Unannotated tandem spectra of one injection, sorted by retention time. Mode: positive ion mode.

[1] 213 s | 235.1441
{"msms": [[203.1180,100],[235.1447,66],[217.1344,30],[175.1242,4]]}

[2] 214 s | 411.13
{"msms": [[347.1141,100],[329.1021,78],[393.1138,74],[375.1024,73],[375.1521,69],[393.1671,68],[301.1068,64],[329.1389,62],[411.1274,61],[255.1014,53]]}

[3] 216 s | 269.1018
{"msms": [[223.0968,100],[205.0862,39],[269.1015,35],[177.0912,33],[195.1015,20],[149.0963,11],[137.0600,11],[252.1230,9],[133.1013,8],[153.0913,8]]}

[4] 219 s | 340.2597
{"msms": [[322.2490,100],[340.2592,87],[209.1651,52],[227.1759,23],[114.0915,23],[96.0809,21],[113.1074,10],[226.1917,7],[322.1293,5]]}

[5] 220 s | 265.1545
{"msms": [[265.1549,100],[229.1343,48],[247.1443,25],[247.1072,10],[219.1023,6],[176.1072,5],[201.0895,5],[173.0955,5],[215.1186,5],[159.0806,5]]}

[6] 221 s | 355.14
{"msms": [[291.1230,100],[337.1312,88],[273.1125,82],[319.1196,81],[245.1170,73],[355.1383,67],[231.1016,60],[203.1066,49],[227.1068,47],[291.0863,47]]}

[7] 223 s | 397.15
{"msms": [[333.1341,100],[315.1226,98],[397.1459,92],[379.1429,91],[361.1297,90],[287.1277,70],[269.1170,59],[227.1070,57],[273.1126,48],[343.1184,46]]}

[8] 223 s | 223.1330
{"msms": [[223.1335,100],[205.1226,77],[163.1118,72],[109.0649,69],[205.0976,65],[95.0492,58],[177.1273,33],[159.1171,29],[177.0909,27],[97.0649,27]]}

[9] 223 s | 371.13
{"msms": [[289.1072,100],[307.1184,77],[335.1098,76],[261.1123,59],[243.1023,51],[317.1022,51],[353.1205,50],[245.1180,44],[371.1268,43],[219.1023,41]]}

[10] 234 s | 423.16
{"msms": [[405.1639,100],[359.1519,76],[387.1478,67],[341.1396,65],[405.1195,59],[359.1100,56],[369.1341,46],[377.1190,43],[377.1676,42],[299.1282,38]]}

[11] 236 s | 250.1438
{"msms": [[250.1439,100],[150.0915,31],[232.1331,16],[101.0599,6],[232.0065,5],[204.1387,3],[232.0979,2],[204.0656,2],[190.1224,2],[186.0549,1]]}

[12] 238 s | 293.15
{"msms": [[293.1493,100],[124.0758,42],[275.1378,12],[248.1281,10],[122.0601,6],[187.1118,6],[230.1179,5],[159.1171,5],[229.1215,4],[276.1226,4]]}

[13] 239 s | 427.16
{"msms": [[345.1339,100],[391.1397,90],[363.1455,82],[409.1530,70],[373.1292,68],[299.1277,67],[327.1227,58],[257.1177,50],[317.1379,50],[303.1224,47]]}

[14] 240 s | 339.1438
{"msms": [[339.1451,100],[321.1368,67],[275.1283,53],[303.1236,52],[257.1172,41],[229.1225,37],[215.1070,34],[187.1119,31],[173.0964,31],[275.0921,30]]}

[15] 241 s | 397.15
{"msms": [[379.1403,100],[333.1343,99],[315.1227,95],[397.1457,83],[361.1282,78],[287.1277,68],[227.1073,56],[269.1174,54],[273.1120,49],[241.1225,47]]}

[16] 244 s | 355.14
{"msms": [[291.1229,100],[337.1301,88],[319.1179,85],[273.1123,80],[245.1173,73],[309.1339,52],[355.1373,52],[203.1063,51],[301.1071,43],[231.1013,43]]}

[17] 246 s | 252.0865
{"msms": [[234.0763,100],[252.0866,30],[234.1137,6]]}

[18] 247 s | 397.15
{"msms": [[379.1395,100],[315.1222,98],[333.1341,97],[361.1296,90],[397.1447,87],[287.1278,75],[273.1120,61],[343.1187,54],[269.1174,50],[227.1080,49]]}

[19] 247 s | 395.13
{"msms": [[395.1326,100],[377.1248,84],[331.1183,76],[377.1642,64],[313.1432,64],[349.1303,63],[359.1133,60],[313.1065,55],[359.1516,55],[303.1231,51]]}

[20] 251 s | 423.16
{"msms": [[405.1605,100],[387.1465,84],[341.1395,79],[423.1660,77],[359.1504,58],[295.1328,52],[359.1107,47],[313.1439,46],[253.1237,41],[267.1379,40]]}

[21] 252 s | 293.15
{"msms": [[220.1336,100],[264.1230,97],[293.1484,78],[202.1230,76],[275.1378,44],[257.1299,27],[218.1181,20],[258.1126,15],[276.1202,13],[203.1068,12]]}

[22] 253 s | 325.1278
{"msms": [[325.1280,100],[261.1125,88],[307.1188,85],[131.1182,79],[114.0915,76],[215.1074,61],[243.1013,58],[279.1217,58],[233.1168,57],[289.1077,57]]}

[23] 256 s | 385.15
{"msms": [[303.1226,100],[321.1337,84],[349.1291,77],[275.1273,68],[367.1396,62],[285.1120,61],[257.1177,58],[215.1070,52],[331.1171,52],[229.1223,47]]}

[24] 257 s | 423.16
{"msms": [[423.1662,100],[405.1592,92],[341.1393,91],[359.1510,80],[387.1463,69],[313.1434,61],[359.1106,49],[295.1325,48],[299.1280,45],[323.1282,43]]}

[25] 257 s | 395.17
{"msms": [[395.1727,100],[331.1179,83],[377.1247,81],[359.1508,72],[313.1435,66],[377.1636,66],[331.1544,63],[303.1227,56],[313.1071,55],[349.1292,54]]}

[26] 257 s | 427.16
{"msms": [[363.1459,100],[391.1364,100],[345.1340,98],[317.1386,83],[373.1272,78],[299.1278,70],[409.1516,67],[327.1224,63],[109.0649,62],[285.1123,61]]}

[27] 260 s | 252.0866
{"msms": [[252.0866,100],[234.0763,87],[234.1116,20],[84.0810,15],[206.1171,8],[110.0602,6],[125.0597,6],[234.1486,5],[206.0453,4],[124.0759,4]]}

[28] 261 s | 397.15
{"msms": [[315.1227,100],[333.1335,100],[361.1290,96],[379.1368,94],[287.1278,81],[397.1498,62],[269.1172,51],[351.1454,50],[343.1186,49],[245.1170,49]]}

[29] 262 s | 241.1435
{"msms": [[223.1331,100],[101.0234,86],[241.1436,42],[123.1169,36],[165.0911,20],[85.0285,17],[121.1012,15],[107.0856,14],[109.0648,12],[121.0649,10]]}

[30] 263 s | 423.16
{"msms": [[423.1637,100],[359.1502,97],[405.1581,89],[341.1390,89],[387.1450,79],[313.1433,61],[359.1119,58],[253.1235,57],[295.1317,49],[369.1337,49]]}

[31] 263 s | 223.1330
{"msms": [[223.1350,100],[101.0235,39],[163.1119,25],[205.1218,24],[177.0911,24],[149.0963,18],[135.0806,18],[107.0856,15],[165.0913,14],[109.0649,14]]}

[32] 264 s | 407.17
{"msms": [[407.1736,100],[389.1661,57],[343.1552,50],[389.1153,47],[325.1437,46],[343.1183,42],[371.1525,42],[361.1263,38],[297.1120,32],[297.1479,31]]}

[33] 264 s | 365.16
{"msms": [[365.1631,100],[301.1434,71],[347.1524,61],[283.1328,49],[329.1399,49],[301.1076,44],[347.1147,43],[319.1190,42],[255.1376,38],[241.1221,37]]}

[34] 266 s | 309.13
{"msms": [[245.1164,100],[291.1268,97],[217.1223,74],[273.1129,68],[263.1292,68],[203.1064,60],[175.1122,56],[189.0910,52],[145.1013,50],[161.0960,49]]}

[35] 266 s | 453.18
{"msms": [[435.1720,100],[417.1555,96],[371.1500,85],[389.1660,80],[453.1760,79],[343.1551,70],[325.1434,67],[389.1230,64],[353.1385,62],[447.3482,58]]}

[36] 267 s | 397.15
{"msms": [[333.1336,100],[315.1223,98],[287.1278,86],[379.1377,83],[361.1263,78],[269.1172,62],[343.1182,53],[245.1173,50],[351.1451,49],[297.1119,49]]}

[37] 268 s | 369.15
{"msms": [[287.1277,100],[305.1380,93],[333.1337,90],[351.1455,88],[259.1324,62],[241.1226,53],[245.1176,52],[369.1527,52],[315.1222,50],[203.1069,46]]}

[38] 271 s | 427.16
{"msms": [[391.1370,100],[363.1449,99],[345.1339,89],[409.1483,79],[317.1387,68],[299.1278,67],[327.1223,63],[285.1119,55],[373.1252,55],[257.1167,55]]}

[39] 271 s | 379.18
{"msms": [[379.1790,100],[361.1302,76],[315.1230,66],[361.1684,48],[343.1557,45],[287.1281,45],[269.1177,43],[333.1347,43],[241.1220,42],[315.1588,41]]}

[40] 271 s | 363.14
{"msms": [[363.1454,100],[317.1395,39],[345.1358,39],[299.1283,34],[271.1330,32],[253.1224,25],[345.1740,24],[257.1173,23],[229.1223,21],[299.1645,20]]}

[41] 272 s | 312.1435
{"msms": [[294.1342,100],[312.1449,78],[182.0449,61],[248.1288,53],[276.1239,47],[277.1069,43],[295.1174,34],[205.1228,29],[112.0759,26],[266.1396,22]]}

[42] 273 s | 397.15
{"msms": [[333.1339,100],[361.1285,85],[379.1362,82],[315.1223,78],[287.1278,58],[351.1454,55],[397.1458,50],[259.1328,45],[315.1588,42],[297.1120,39]]}

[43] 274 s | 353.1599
{"msms": [[353.1601,100],[289.1436,92],[335.1502,91],[317.1390,83],[271.1328,68],[289.1071,63],[229.1227,54],[187.1119,51],[243.1382,50],[335.1123,49]]}

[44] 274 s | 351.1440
{"msms": [[351.1449,100],[333.1346,63],[287.1282,55],[305.1391,42],[315.1232,40],[241.1229,34],[245.1175,32],[259.1327,31],[269.1175,31],[315.1594,30]]}

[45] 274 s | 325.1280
{"msms": [[261.1124,100],[307.1177,85],[325.1269,84],[233.1175,72],[215.1074,70],[279.1231,66],[307.1553,57],[219.1020,54],[289.1438,54],[217.1230,54]]}

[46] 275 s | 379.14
{"msms": [[379.1380,100],[315.1225,56],[361.1301,55],[333.1338,46],[361.1679,43],[315.1592,41],[343.1554,40],[297.1479,35],[269.1177,33],[287.1277,32]]}

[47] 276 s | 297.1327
{"msms": [[233.1174,100],[251.1276,71],[205.1226,41],[297.1319,36],[279.1222,35],[215.1072,24],[191.1067,20],[137.0599,18],[187.1120,17],[83.0494,15]]}

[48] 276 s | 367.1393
{"msms": [[367.1376,100],[303.1227,80],[349.1288,69],[285.1122,56],[331.1175,56],[257.1174,55],[321.1340,49],[229.1222,48],[285.1480,46],[349.1681,44]]}

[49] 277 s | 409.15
{"msms": [[409.1484,100],[391.1355,68],[345.1342,66],[327.1228,52],[373.1284,51],[299.1280,42],[363.1454,42],[373.1663,35],[391.1877,33],[317.1393,31]]}

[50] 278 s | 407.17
{"msms": [[407.1719,100],[389.1656,51],[343.1554,42],[371.1505,42],[389.1150,40],[297.1482,31],[325.1433,29],[343.1177,27],[255.1378,26],[283.1324,25]]}

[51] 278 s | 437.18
{"msms": [[419.1793,100],[355.1548,83],[373.1698,82],[401.1611,75],[373.1235,72],[419.1324,61],[327.1541,55],[327.1219,54],[295.1330,49],[355.1172,49]]}

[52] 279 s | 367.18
{"msms": [[367.1750,100],[303.1228,92],[349.1293,92],[331.1181,65],[285.1123,65],[321.1339,61],[215.1072,60],[257.1173,59],[229.1227,58],[275.1280,55]]}

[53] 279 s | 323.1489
{"msms": [[323.1501,100],[259.1330,67],[305.1395,66],[277.1441,41],[287.1278,40],[241.1224,36],[161.0964,35],[231.1015,34],[217.1219,33],[203.1067,33]]}

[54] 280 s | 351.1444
{"msms": [[351.1446,100],[333.1345,68],[287.1280,60],[305.1387,47],[315.1227,43],[259.1332,38],[241.1229,38],[269.1173,37],[227.1069,29],[245.1170,29]]}

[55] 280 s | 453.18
{"msms": [[371.1501,100],[389.1614,92],[417.1529,74],[399.1433,72],[435.1670,70],[325.1439,64],[343.1543,63],[353.1382,59],[447.3472,57],[109.0651,50]]}

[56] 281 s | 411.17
{"msms": [[347.1494,100],[329.1383,88],[375.1430,75],[393.1565,73],[301.1432,57],[357.1343,55],[283.1328,46],[287.1276,42],[311.1272,41],[241.1229,38]]}

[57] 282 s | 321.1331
{"msms": [[321.1353,100],[303.1248,51],[275.1288,45],[257.1176,40],[303.1605,39],[229.1223,32],[257.1539,31],[215.1069,29],[285.1489,27],[187.1117,26]]}

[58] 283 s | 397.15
{"msms": [[333.1336,100],[287.1279,89],[361.1284,84],[379.1347,84],[315.1222,83],[315.1591,61],[361.1665,55],[269.1180,54],[305.1388,51],[351.1433,48]]}

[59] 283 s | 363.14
{"msms": [[363.1440,100],[345.1354,40],[299.1283,38],[345.1058,36],[317.1395,32],[345.1739,28],[299.1642,27],[271.1340,26],[253.1225,25],[299.1004,23]]}

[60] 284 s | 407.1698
{"msms": [[407.1730,100],[389.1626,52],[343.1550,48],[371.1499,39],[297.1480,29],[325.1440,28],[361.1668,25],[388.8659,24],[346.8535,24],[361.1247,23]]}

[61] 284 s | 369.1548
{"msms": [[305.1382,100],[333.1338,85],[351.1450,81],[287.1277,79],[259.1330,66],[369.1524,61],[245.1175,44],[241.1230,43],[315.1228,40],[323.1501,37]]}

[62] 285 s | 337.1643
{"msms": [[337.1666,100],[319.1553,97],[273.1485,70],[273.1126,61],[301.1435,56],[291.1233,54],[319.1185,53],[255.1385,45],[245.1166,43],[301.1074,39]]}

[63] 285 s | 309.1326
{"msms": [[309.1332,100],[245.1172,66],[291.1235,54],[263.1283,44],[217.1222,44],[203.1068,41],[273.1124,37],[175.1118,33],[199.1117,29],[227.1072,29]]}

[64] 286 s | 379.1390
{"msms": [[379.1375,100],[361.1282,50],[361.1670,46],[315.1222,45],[287.1274,41],[315.1590,40],[333.1335,39],[343.1550,36],[241.1228,34],[297.1479,34]]}

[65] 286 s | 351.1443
{"msms": [[351.1443,100],[333.1343,69],[287.1279,56],[305.1385,47],[241.1226,36],[315.1223,35],[259.1328,34],[269.1172,32],[199.1123,27],[157.1016,27]]}

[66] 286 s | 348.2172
{"msms": [[348.2176,100],[272.2008,13],[304.1905,11],[302.2111,9],[200.1435,7],[316.1908,5],[146.0965,5],[187.1358,4],[214.1593,2],[172.1118,2]]}

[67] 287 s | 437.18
{"msms": [[419.1769,100],[355.1546,68],[373.1679,66],[401.1630,65],[313.1433,51],[309.1483,47],[327.1593,46],[373.1223,45],[267.1373,45],[383.1495,43]]}

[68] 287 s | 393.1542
{"msms": [[393.1536,100],[375.1451,57],[329.1390,49],[347.1502,35],[357.1325,34],[283.1328,31],[311.1271,28],[301.1430,27],[255.1375,22],[241.1230,22]]}

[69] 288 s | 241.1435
{"msms": [[181.0861,100],[167.0705,57],[109.1013,41],[241.1434,38],[97.0649,30],[163.1119,25],[135.0805,24],[223.1329,20],[195.1016,18],[99.0441,18]]}

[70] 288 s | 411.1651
{"msms": [[347.1499,100],[329.1383,88],[375.1439,82],[393.1562,73],[411.1611,70],[301.1428,63],[283.1326,60],[311.1276,54],[241.1231,51],[357.1334,44]]}

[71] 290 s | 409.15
{"msms": [[409.1483,100],[391.1342,67],[345.1349,54],[327.1225,43],[327.1593,42],[373.1243,42],[329.1780,41],[299.1275,41],[363.1446,39],[373.1701,35]]}

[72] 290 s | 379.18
{"msms": [[379.1801,100],[361.1288,56],[315.1228,52],[361.1669,50],[333.1337,46],[315.1591,45],[343.1552,45],[297.1483,41],[269.1173,39],[287.1277,37]]}

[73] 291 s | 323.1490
{"msms": [[323.1495,100],[305.1392,66],[259.1328,51],[287.1279,40],[217.1227,37],[277.1447,35],[231.1378,35],[171.1169,33],[241.1225,32],[203.1067,31]]}

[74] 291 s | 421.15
{"msms": [[421.1472,100],[403.1857,35],[403.1400,32],[357.1337,30],[375.1404,26],[357.1715,25],[329.1390,25],[385.1703,24],[385.1210,23],[311.1271,22]]}

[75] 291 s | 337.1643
{"msms": [[337.1659,100],[319.1555,80],[273.1488,76],[319.1181,70],[273.1127,59],[301.1434,59],[291.1232,55],[255.1387,48],[245.1179,45],[199.1120,39]]}

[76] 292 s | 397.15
{"msms": [[333.1332,100],[315.1224,95],[361.1283,84],[379.1338,78],[287.1279,74],[361.1663,65],[351.1444,62],[241.1229,55],[333.1701,54],[315.1585,53]]}

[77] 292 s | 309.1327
{"msms": [[309.1332,100],[245.1168,69],[291.1234,67],[263.1283,58],[217.1227,56],[203.1065,46],[175.1119,42],[273.1126,39],[171.1170,32],[199.1120,31]]}

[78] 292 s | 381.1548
{"msms": [[381.1537,100],[363.1447,78],[317.1388,74],[345.1338,60],[299.1276,49],[271.1328,49],[335.1494,43],[185.1324,38],[257.1172,33],[289.1431,33]]}

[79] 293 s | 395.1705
{"msms": [[395.1700,100],[359.1501,78],[331.1546,75],[377.1617,75],[313.1434,66],[285.1486,57],[377.1224,41],[267.1382,34],[341.1394,33],[331.1178,33]]}

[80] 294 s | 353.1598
{"msms": [[353.1599,100],[289.1434,80],[335.1493,79],[317.1385,76],[271.1328,60],[243.1383,49],[229.1226,43],[335.1127,39],[215.1072,37],[187.1120,36]]}

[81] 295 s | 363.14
{"msms": [[363.1432,100],[345.1346,48],[345.1716,43],[317.1390,40],[299.1279,40],[271.1329,39],[317.1759,30],[327.1232,27],[299.1642,26],[327.1602,25]]}

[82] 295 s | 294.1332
{"msms": [[294.1337,100],[276.1229,94],[258.1126,63],[150.0915,58],[138.0915,16],[230.1175,15],[202.1226,10],[139.0391,9],[248.1277,8]]}

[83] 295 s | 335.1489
{"msms": [[335.1494,100],[271.1331,50],[317.1396,49],[289.1438,38],[299.1282,31],[164.0709,30],[229.1223,29],[243.1366,28],[215.1068,23],[253.1229,23]]}

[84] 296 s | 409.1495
{"msms": [[409.1478,100],[345.1340,61],[391.1322,51],[327.1231,45],[299.1280,43],[373.1281,43],[373.1664,42],[363.1419,40],[391.1845,37],[317.1387,36]]}

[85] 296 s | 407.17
{"msms": [[407.1704,100],[389.1608,51],[343.1552,47],[325.1435,34],[297.1480,33],[371.1491,32],[361.1657,28],[283.1325,25],[315.1587,25],[255.1376,24]]}

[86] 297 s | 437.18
{"msms": [[437.1852,100],[355.1547,55],[373.1684,55],[401.1627,54],[419.1786,48],[327.1593,46],[313.1429,40],[419.1323,38],[383.1497,36],[109.0648,33]]}

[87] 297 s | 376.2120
{"msms": [[376.2116,100],[206.1178,17],[358.2026,10],[332.2222,5],[107.0857,4],[153.0910,2],[93.0700,2],[125.0962,2],[345.1756,1],[316.1909,1]]}

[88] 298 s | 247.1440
{"msms": [[202.1228,100],[247.1446,63],[230.1179,30],[174.0915,14],[174.1278,12],[212.1073,9]]}

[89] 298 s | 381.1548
{"msms": [[363.1442,100],[381.1527,92],[317.1387,91],[299.1277,73],[345.1339,70],[271.1329,55],[335.1495,55],[229.1226,49],[289.1435,43],[257.1172,38]]}

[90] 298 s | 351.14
{"msms": [[351.1429,100],[333.1335,51],[287.1278,47],[305.1384,40],[287.1638,36],[241.1229,35],[259.1329,34],[315.1589,32],[333.1711,32],[315.1227,30]]}

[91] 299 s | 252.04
{"msms": [[235.0159,100],[207.0210,55],[252.0422,23],[234.1627,8],[234.1129,5],[179.0260,5]]}

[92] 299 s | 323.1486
{"msms": [[323.1498,100],[305.1388,56],[259.1330,55],[277.1437,39],[291.1339,38],[287.1277,37],[203.1068,34],[171.1170,33],[157.1015,33],[231.1378,32]]}

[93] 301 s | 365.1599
{"msms": [[365.1602,100],[347.1503,92],[301.1431,89],[329.1386,69],[283.1328,58],[319.1548,55],[255.1383,48],[273.1487,44],[241.1229,42],[157.1016,34]]}

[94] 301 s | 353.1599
{"msms": [[335.1495,100],[353.1592,88],[289.1437,79],[317.1389,73],[271.1329,60],[243.1381,52],[307.1543,44],[229.1223,39],[201.1277,38],[299.1279,36]]}

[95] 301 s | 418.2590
{"msms": [[418.2598,100],[215.1673,26],[214.1593,14],[200.1436,13],[212.1436,7],[144.0810,6],[270.2217,4],[146.0965,2],[400.2498,2],[358.2388,2]]}

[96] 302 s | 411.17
{"msms": [[347.1496,100],[329.1383,90],[393.1551,82],[301.1433,74],[375.1446,73],[283.1327,58],[357.1335,50],[287.1280,46],[241.1225,44],[311.1273,43]]}

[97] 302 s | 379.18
{"msms": [[379.1758,100],[361.1666,66],[315.1589,65],[361.1284,58],[315.1223,48],[343.1555,47],[297.1485,46],[333.1337,38],[297.1122,38],[343.1182,37]]}

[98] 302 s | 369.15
{"msms": [[305.1379,100],[165.0913,99],[333.1329,88],[287.1275,85],[351.1446,78],[259.1328,75],[119.0858,67],[147.0806,51],[245.1172,49],[217.1228,44]]}

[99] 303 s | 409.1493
{"msms": [[409.1475,100],[391.1335,67],[345.1707,52],[299.1280,50],[327.1229,49],[345.1341,49],[327.1596,48],[391.1838,48],[373.1680,48],[363.1441,45]]}

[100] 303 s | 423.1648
{"msms": [[423.1622,100],[405.1504,63],[387.1417,56],[359.1500,52],[341.1386,48],[313.1433,45],[109.0649,30],[341.1755,29],[299.1273,29],[123.0807,28]]}

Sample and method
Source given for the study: environmental samples
Instrument: Q Exactive
Material: seawater dissolved organic matter
Method: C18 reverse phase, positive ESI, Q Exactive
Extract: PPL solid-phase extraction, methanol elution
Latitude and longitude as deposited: 34.85 N, 121.49 W
Data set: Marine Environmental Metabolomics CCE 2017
